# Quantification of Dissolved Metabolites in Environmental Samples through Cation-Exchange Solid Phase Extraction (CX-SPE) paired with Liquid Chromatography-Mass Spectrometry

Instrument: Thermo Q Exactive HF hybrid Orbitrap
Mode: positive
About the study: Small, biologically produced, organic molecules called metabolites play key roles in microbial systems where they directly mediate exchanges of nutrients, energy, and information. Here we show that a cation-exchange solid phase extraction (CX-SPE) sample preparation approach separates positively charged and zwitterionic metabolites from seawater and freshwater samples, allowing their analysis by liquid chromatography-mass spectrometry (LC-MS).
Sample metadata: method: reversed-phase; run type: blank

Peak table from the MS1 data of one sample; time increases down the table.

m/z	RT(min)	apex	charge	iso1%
431.385	12.60	1.8e5	1	34
209.154	12.60	1.1e5	-	-
408.309	12.60	1.0e5	-	-
405.279	12.60	1.4e5	1	28
156.991	12.60	1.4e5	-	-
384.326	12.62	3.3e5	1	29
188.564	12.62	2.3e5	-	-
298.311	12.62	1.3e5	1	21
138.995	12.63	1.9e5	-	-
181.014	12.63	1.0e5	-	-
95.050	12.64	1.4e5	-	-
508.422	12.65	1.4e5	1	43
336.326	12.66	1.6e5	-	-
395.277	12.70	4.0e5	1	20
188.564	12.70	2.2e5	-	-
390.322	12.70	1.0e5	-	-
244.191	12.72	3.4e5	1	15
226.180	12.72	2.9e5	1	16
464.395	12.72	2.4e5	1	26
209.154	12.72	1.3e5	-	-
408.309	12.72	9.2e4	-	-
431.385	12.73	1.9e5	1	27
384.347	12.73	1.2e5	1	35
181.014	12.73	9.3e4	-	-
91.030	12.74	1.3e5	-	-
410.363	12.75	9.3e4	1	28
188.564	12.76	2.1e5	-	-
326.378	12.76	1.1e5	1	28
111.021	12.77	5.1e5	-	-
336.326	12.77	4.6e5	1	24
102.092	12.77	2.0e5	-	-
181.014	12.79	1.1e5	-	-
420.369	12.80	2.2e5	1	23
95.050	12.85	1.3e5	-	-
490.411	12.87	1.6e5	1	31
378.222	12.87	1.2e5	1	32
181.014	12.87	1.0e5	-	-
386.342	12.88	2.9e5	1	27
188.564	12.88	2.2e5	-	-
102.092	12.88	2.0e5	-	-
114.559	12.91	9.1e4	-	-
468.442	12.93	2.1e5	1	29
371.316	12.93	1.3e5	1	29
416.338	12.93	1.1e5	1	26
421.293	12.93	2.3e5	1	27
91.030	12.93	1.4e5	-	-
446.385	12.95	1.6e5	1	24
326.378	12.95	1.6e5	1	25
91.030	12.99	1.3e5	-	-
193.974	13.02	8.7e4	-	-
111.021	13.04	5.9e5	-	-
102.092	13.04	1.9e5	-	-
510.280	13.06	3.0e5	1	39
102.092	13.06	1.8e5	-	-
555.338	13.06	1.3e5	1	30
181.014	13.06	1.2e5	-	-
224.012	13.08	1.5e5	-	-
360.324	13.08	1.2e5	-	-
229.675	13.08	5.3e5	2	28
188.563	13.08	2.0e5	-	-
383.400	13.08	1.9e5	1	29
463.321	13.08	1.5e5	1	36
237.661	13.08	1.4e5	2	27
321.315	13.09	3.9e5	1	21
130.533	13.09	2.2e5	-	-
111.541	13.09	2.6e5	-	-
422.294	13.09	2.1e5	1	28
413.266	13.10	2.1e5	1	24
102.092	13.10	2.0e5	-	-
436.342	13.10	1.7e5	1	25
156.991	13.10	1.5e5	-	-
143.060	13.10	2.5e5	-	-
91.030	13.10	1.4e5	-	-
95.050	13.11	1.3e5	-	-
392.237	13.12	2.5e5	1	32
628.195	13.14	2.2e5	1	43
123.551	13.16	1.0e5	-	-
423.308	13.21	1.9e5	1	23
188.564	13.22	1.9e5	-	-
181.014	13.23	1.2e5	-	-
181.015	13.27	1.3e5	-	-
94.546	13.27	1.2e5	-	-
102.092	13.31	1.9e5	-	-
102.092	13.38	1.9e5	-	-
181.015	13.43	1.3e5	-	-
464.374	13.47	1.1e5	1	37
419.316	13.48	5.7e5	1	27
340.358	13.50	5.4e5	1	21
441.298	13.50	1.3e5	1	29
181.014	13.52	1.1e5	-	-
95.050	13.55	9.9e4	-	-
188.564	13.55	1.8e5	-	-
91.030	13.58	1.5e5	-	-
102.092	13.58	1.9e5	-	-
91.030	13.61	1.3e5	-	-
102.092	13.62	1.8e5	-	-
433.332	13.65	3.1e5	1	33
188.563	13.65	1.5e5	-	-
91.030	13.66	1.4e5	-	-
702.214	13.67	1.2e5	1	55
